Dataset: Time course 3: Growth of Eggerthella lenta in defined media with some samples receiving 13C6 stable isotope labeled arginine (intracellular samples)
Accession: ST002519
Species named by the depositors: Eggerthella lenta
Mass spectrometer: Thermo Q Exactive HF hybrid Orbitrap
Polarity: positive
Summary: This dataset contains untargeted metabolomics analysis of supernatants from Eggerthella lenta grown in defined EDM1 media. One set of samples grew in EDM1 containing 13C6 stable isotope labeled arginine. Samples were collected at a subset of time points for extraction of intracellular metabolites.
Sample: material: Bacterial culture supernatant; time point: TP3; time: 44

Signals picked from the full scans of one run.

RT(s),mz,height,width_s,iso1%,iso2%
282,144.989,6.8e4,5,-,-
282,196.119,6.7e4,13,-,-
282,140.967,6.5e4,3,-,-
282,231.130,6.5e4,5,-,-
282,156.102,5.8e4,7,-,-
282,183.033,5.5e4,7,-,-
282,536.728,4.6e4,18,-,-
282,200.185,3.6e4,6,-,-
282,169.170,3.5e4,27,-,-
283,112.956,2.1e5,53,-,-
283,182.191,2.1e5,29,-,-
283,291.885,1.4e5,41,-,-
283,303.904,1.4e5,53,-,-
283,160.970,9.2e4,42,-,-
283,196.222,7.9e4,2,-,-
283,115.095,5.0e4,26,-,-
283,356.044,4.0e4,11,-,-
283,165.139,3.6e4,29,-,-
283,196.943,3.5e4,5,-,-
283,246.862,5.5e5,43,-,-
283,100.932,3.2e5,36,-,-
283,326.920,3.2e5,41,-,-
283,359.819,2.8e5,53,-,-
283,196.178,2.1e5,15,-,-
283,137.988,1.0e5,42,-,-
283,99.014,6.7e4,14,-,-
283,214.054,6.5e4,5,-,-
283,258.886,5.9e4,22,-,-
283,277.860,5.5e4,11,-,-
283,198.174,5.1e4,9,-,-
283,178.035,4.4e4,7,-,-
283,651.680,4.3e4,20,-,-
283,179.064,4.3e4,14,-,-
283,112.018,4.2e4,9,-,-
284,433.820,3.1e5,39,-,-
284,264.873,2.3e5,43,-,-
284,226.217,2.1e5,345,20,-
284,307.900,1.5e5,30,-,-
284,327.919,1.4e5,27,-,-
284,139.999,1.4e5,31,-,-
284,246.243,1.3e5,6,-,-
284,196.155,1.0e5,12,-,-
284,182.973,1.0e5,20,-,-
284,431.824,7.6e4,8,-,-
284,182.939,7.5e4,21,-,-
284,357.824,7.4e4,15,-,-
284,343.212,5.1e4,17,-,-
284,126.111,4.9e4,32,-,-
284,184.134,4.9e4,18,-,-
284,313.929,4.3e4,19,-,-
284,64.016,4.2e4,16,-,-
284,210.185,3.9e4,6,-,-
285,73.076,2.7e5,160,-,-
285,214.030,2.5e5,9,-,-
285,111.092,2.3e5,49,-,-
285,214.067,2.2e5,6,-,-
285,96.961,1.8e5,12,-,-
285,230.248,7.9e4,45,-,-
285,196.188,6.7e4,11,-,-
285,322.286,6.0e4,17,-,-
285,194.159,4.6e4,6,-,-
285,214.211,4.1e4,6,-,-
285,154.123,3.8e4,6,-,-
285,197.980,3.4e4,7,-,-
285,196.221,7.6e4,14,-,-
285,336.803,5.3e4,42,-,-
285,302.916,4.1e4,8,-,-
285,180.150,3.7e4,9,-,-
286,214.050,7.5e4,5,-,-
286,213.867,3.8e4,6,-,-
286,215.105,1.1e5,3,-,-
286,214.978,1.1e5,12,-,-
286,142.000,3.9e4,11,-,-
286,101.071,3.6e4,17,-,-
287,157.170,1.2e5,20,-,-
287,213.207,1.0e5,26,-,-
287,198.160,5.1e4,6,-,-
287,419.775,4.3e4,5,-,-
287,88.968,3.9e4,12,-,-
287,213.968,3.6e4,7,-,-
287,99.969,4.9e4,10,-,-
287,141.944,3.5e4,8,-,-
289,141.967,1.9e5,9,-,-
289,137.046,5.6e4,3,-,-
289,314.014,5.0e4,20,-,-
289,193.930,4.3e4,5,-,-
289,121.087,4.1e4,14,-,-
289,142.436,3.4e4,12,-,-
289,214.144,2.0e5,6,-,-
289,99.014,9.6e4,4,-,-
289,80.050,4.0e4,26,-,-
289,438.379,3.5e4,14,-,-
290,214.116,1.2e5,11,-,-
290,332.912,1.0e5,27,-,-
290,214.060,9.7e4,18,-,-
290,196.156,8.3e4,6,-,-
290,214.054,7.6e4,4,-,-
290,226.013,5.6e4,8,-,-
290,214.140,5.3e4,4,-,-
290,196.159,2.0e5,18,-,-
290,354.932,1.3e5,51,-,-
290,197.168,1.1e5,16,-,-
290,155.974,7.5e4,19,-,-
290,181.134,4.3e4,9,-,-
290,117.110,4.2e4,48,-,-
290,536.728,4.1e4,10,-,-
290,389.254,4.0e4,3,-,-
290,195.994,3.9e4,10,-,-
290,141.484,3.6e4,11,-,-
290,109.076,3.5e4,7,-,-
290,176.144,3.4e4,7,-,-
291,218.212,2.3e5,26,-,-
291,231.103,5.6e4,6,-,-
291,126.968,5.6e4,25,-,-
291,193.170,4.8e4,5,-,-
291,164.107,4.3e4,45,-,-
291,206.140,4.2e4,4,-,-
291,462.148,3.9e4,2,-,-
291,74.094,9.6e4,6,-,-
291,196.119,6.7e4,19,-,-
292,198.177,2.8e5,3,-,-
292,182.976,2.3e5,19,-,-
292,318.793,2.2e5,53,-,-
292,115.979,7.0e4,22,-,-
292,277.860,6.9e4,12,-,-
292,336.312,5.2e4,4,-,-
292,106.050,4.5e4,12,-,-
292,210.185,4.2e4,4,-,-
292,356.044,4.1e4,13,-,-
292,241.228,3.8e4,7,-,-
292,125.107,4.9e5,48,-,-
292,214.119,1.2e5,16,-,-
292,214.057,9.9e4,15,-,-
292,60.058,8.8e4,7,-,-
292,371.327,6.3e4,6,-,-
292,99.948,5.6e4,11,-,-
292,135.102,5.0e4,59,-,-
292,133.960,4.0e4,20,-,-
293,481.726,3.7e4,6,-,-
294,631.992,5.8e4,6,-,-
294,143.154,4.6e4,25,-,-
294,196.049,4.1e4,5,-,-
294,141.991,7.7e4,10,-,-
295,214.147,3.1e5,14,-,-
295,214.029,2.6e5,2,-,-
295,99.014,1.3e5,9,-,-
295,214.211,4.9e4,6,-,-
295,116.143,1.3e5,49,-,-
295,99.092,7.9e4,7,-,-
295,132.066,4.0e4,16,-,-
296,196.159,2.4e5,19,-,-
296,102.091,2.4e5,5,-,-
296,182.977,2.4e5,13,-,-
296,505.750,6.1e4,22,-,-
296,144.081,5.2e4,10,-,-
296,119.071,3.6e4,2,-,-
296,100.510,3.6e4,5,-,-
296,223.054,5.3e4,31,-,-
296,640.597,5.0e4,6,-,-
297,182.940,6.5e4,30,-,-
297,206.067,3.6e4,7,-,-
298,214.109,3.5e5,15,-,-
298,83.086,2.5e5,4,-,-
298,78.042,5.6e4,21,-,-
298,74.085,4.7e4,47,-,-
298,74.100,4.4e4,2,-,-
298,182.118,4.3e4,5,-,-
298,184.134,3.8e4,19,-,-
298,193.930,3.6e4,8,-,-
298,143.959,5.2e5,5,-,-
298,178.144,3.7e5,5,-,-
298,214.033,2.9e5,6,-,-
298,198.177,2.6e5,7,-,-
298,158.024,1.2e5,9,-,-
298,139.999,1.0e5,23,-,-
298,215.105,1.0e5,7,-,-
298,198.196,8.1e4,6,-,-
298,214.133,7.6e4,4,-,-
298,540.331,4.9e4,11,-,-
298,438.379,3.9e4,6,-,-
298,344.228,3.7e4,5,-,-
299,183.985,1.7e5,2,-,-
299,146.081,1.1e5,55,-,-
299,140.967,5.9e4,7,-,-
299,667.213,5.7e4,6,-,-
299,218.091,5.4e4,23,-,-
299,658.207,5.1e4,8,-,-
299,226.013,4.6e4,10,-,-
299,144.989,4.6e4,9,-,-
299,145.980,4.0e4,13,-,-
299,121.087,3.7e4,10,-,-
299,71.972,3.6e4,20,-,-
299,460.781,3.4e4,6,-,-
299,154.990,2.5e5,49,-,-
299,182.976,2.1e5,20,-,-
299,96.961,1.3e5,18,-,-
299,77.999,8.7e4,20,-,-
299,196.219,7.2e4,42,-,-
299,389.254,6.5e4,5,-,-
299,121.076,6.1e4,4,-,-
299,651.680,5.8e4,8,-,-
299,128.082,5.4e4,10,-,-
299,583.879,4.3e4,5,-,-
299,154.123,4.2e4,6,-,-
299,309.895,3.8e4,7,-,-
299,179.064,3.6e4,11,-,-
300,404.816,5.0e4,62,-,-
300,210.185,3.5e4,6,-,-
300,343.296,1.6e5,6,-,-
300,214.052,7.7e4,6,-,-
300,115.964,5.6e4,11,-,-
300,99.969,4.1e4,5,-,-
301,125.090,7.7e4,38,-,-
301,214.043,6.3e4,12,-,-
301,390.797,4.2e4,5,-,-
301,193.170,3.5e4,16,-,-
301,200.185,3.4e4,6,-,-
302,214.146,3.2e5,9,15,-
302,196.180,2.1e5,14,-,-
302,115.123,1.6e5,52,-,-
302,60.081,1.2e5,4,-,-
302,214.126,1.1e5,16,-,-
302,214.060,1.1e5,6,-,-
302,464.723,9.3e4,46,-,-
302,197.168,9.0e4,3,-,-
302,60.058,8.0e4,5,-,-
302,217.098,7.4e4,115,-,-
302,693.629,6.6e4,3,-,-
302,109.023,6.4e4,30,-,-
302,355.877,6.4e4,48,-,-
302,233.122,5.6e4,26,-,-
302,143.118,5.2e4,31,-,-
302,168.920,4.9e4,37,-,-
302,103.131,4.8e4,12,-,-
302,112.967,4.3e4,48,-,-
302,165.114,4.0e4,52,-,-
302,562.845,3.6e4,5,-,-
302,198.177,2.6e5,6,-,-
302,214.030,2.5e5,6,-,-
302,182.977,1.6e5,29,-,-
302,163.991,1.3e5,31,-,-
302,693.429,6.2e4,6,-,-
302,606.369,5.8e4,5,-,-
302,228.232,5.7e4,25,-,-
302,61.011,5.6e4,3,-,-
302,109.522,5.2e4,5,-,-
302,126.103,4.9e4,63,-,-
302,666.811,4.9e4,4,-,-
302,684.624,4.7e4,4,-,-
302,195.994,4.3e4,13,-,-
302,154.967,3.9e4,4,-,-
303,177.980,4.9e4,54,-,-
303,214.036,1.9e5,10,-,-
303,316.797,4.8e4,7,-,-
303,122.964,4.7e4,34,-,-
304,141.953,2.2e5,10,-,-
304,97.514,1.4e5,43,-,-
304,505.750,4.3e4,15,-,-
304,198.237,4.2e4,8,-,-
304,130.098,1.8e5,4,-,-
304,334.223,1.8e5,3,-,-
304,218.175,6.0e4,3,-,-
305,141.929,5.1e4,9,-,-
305,101.071,4.1e4,6,-,-
305,213.968,3.7e4,7,-,-
306,196.121,5.6e4,9,-,-
306,107.517,4.1e4,10,-,-
306,214.150,2.6e5,5,-,-
306,97.972,9.5e4,4,-,-
306,198.196,8.4e4,3,-,-
306,141.968,7.6e4,9,-,-
306,200.074,5.0e4,26,-,-
306,214.205,3.9e4,7,-,-
307,141.969,6.8e4,10,-,-
307,127.098,6.4e4,4,-,-
307,183.001,5.6e4,6,-,-
307,208.170,4.4e4,28,-,-
307,143.981,3.6e4,9,-,-
307,182.998,5.9e4,13,-,-
307,239.149,5.7e4,24,-,-
307,184.181,5.7e4,29,-,-
308,84.045,6.4e4,81,-,-
308,232.114,4.5e4,5,-,-
308,304.903,4.5e4,12,-,-
308,102.128,5.5e5,26,-,-
308,215.105,1.2e5,10,-,-
308,214.119,1.1e5,11,-,-
308,197.168,8.5e4,12,-,-
308,233.122,6.6e4,34,-,-
308,78.042,6.0e4,5,-,-
308,214.212,5.0e4,10,-,-
308,617.552,4.9e4,8,-,-
308,226.012,4.8e4,8,-,-
308,237.232,4.7e4,12,-,-
308,161.974,4.2e4,18,-,-
308,654.409,3.9e4,3,-,-
308,198.134,3.8e4,14,-,-
308,106.050,3.5e4,11,-,-
309,89.507,2.8e5,45,-,-
310,198.177,2.6e5,5,-,-
310,141.954,1.7e5,18,-,-
310,94.065,5.8e4,20,-,-
310,214.063,1.2e5,24,-,-
310,214.112,2.2e5,4,-,-
310,83.060,1.4e5,76,-,-
310,214.122,7.9e4,5,-,-
310,200.164,6.1e4,27,-,-
310,158.081,4.2e4,19,-,-
310,194.159,4.1e4,4,-,-
310,313.929,3.8e4,8,-,-
310,112.018,3.6e4,13,-,-
310,221.994,3.4e4,6,-,-
311,214.032,2.8e5,9,12,-
311,141.952,1.9e5,19,-,-
311,85.076,1.3e5,7,-,-
311,182.165,1.0e5,47,-,-
311,155.118,7.5e4,18,-,-
311,214.050,6.0e4,5,-,-
311,213.974,5.4e4,41,-,-
311,628.383,5.3e4,33,86,-
311,140.966,4.4e4,9,-,-
311,97.040,4.1e4,36,-,-
311,584.357,4.0e4,6,-,-
311,314.015,3.9e4,4,-,-
311,176.144,3.5e4,7,-,-
311,87.044,3.5e4,42,-,-
311,173.128,3.5e4,7,-,-
312,196.180,2.0e5,9,-,-
312,110.522,1.1e5,28,-,-
312,184.540,7.6e4,14,-,-
312,74.100,8.7e4,4,-,-
312,198.196,7.8e4,7,-,-
312,214.204,5.6e4,7,-,-
313,214.067,1.4e5,5,-,-
313,78.042,6.2e4,4,-,-
313,188.129,4.0e4,10,-,-
313,146.027,3.8e4,23,-,-
313,100.510,3.5e4,4,-,-
313,198.177,2.9e5,5,-,-
313,196.181,2.0e5,18,-,-
313,184.145,3.6e4,9,-,-
313,437.797,3.6e4,14,-,-
314,120.104,2.2e5,41,-,-
314,214.062,1.3e5,7,-,-
314,124.076,5.4e4,5,-,-
314,197.129,4.3e4,4,-,-
314,320.884,3.5e4,16,-,-
314,215.157,3.4e4,2,-,-
315,209.092,7.2e4,57,-,-
315,129.066,5.1e4,57,-,-
315,300.202,4.6e4,23,-,-
315,276.897,4.5e4,13,-,-
315,300.898,4.4e4,7,-,-
315,154.967,4.0e4,20,-,-
315,179.064,3.9e4,19,-,-
315,316.797,3.5e4,4,-,-
315,140.967,3.4e4,8,-,-
316,158.024,1.2e5,12,-,-
316,277.860,5.9e4,38,-,-
316,343.212,3.8e4,26,-,-
316,99.014,1.4e5,17,-,-
316,672.410,3.9e4,16,-,-
317,320.207,1.2e5,2,-,-
318,73.065,3.4e5,35,-,-
319,182.978,1.2e5,16,-,-
319,130.050,1.1e5,42,-,-
319,101.071,3.8e4,31,-,-
319,542.700,3.5e4,7,-,-
319,80.050,3.4e4,25,-,-
319,98.014,7.9e4,3,-,-
319,198.160,5.9e4,23,-,-
319,103.131,4.0e4,9,-,-
320,190.123,5.0e4,64,-,-
320,100.510,4.1e4,4,-,-
320,138.114,3.8e4,30,-,-
320,214.032,3.3e5,11,-,-
320,198.177,2.6e5,10,-,-
320,196.119,7.4e4,9,-,-
320,214.130,6.2e4,20,-,-
320,141.102,4.8e4,19,-,-
320,218.091,3.9e4,7,-,-
322,97.076,7.6e4,60,-,-
322,101.096,6.6e4,33,-,-
322,366.798,5.6e4,18,-,-
322,159.027,5.1e4,15,-,-
322,404.816,3.4e4,10,-,-
322,214.109,3.2e5,13,-,-
322,196.155,9.6e4,11,-,-
322,198.196,7.8e4,7,-,-
322,214.122,7.7e4,10,-,-
323,302.197,1.6e5,5,-,-
323,99.014,1.3e5,9,-,-
323,195.123,6.5e4,15,-,-
324,258.170,2.5e5,4,-,-
325,203.184,2.3e5,4,-,-
325,606.370,5.0e4,11,-,-
325,112.076,4.6e4,67,-,-
325,200.075,4.6e4,13,-,-
325,234.956,4.3e4,12,-,-
325,206.067,4.1e4,19,-,-
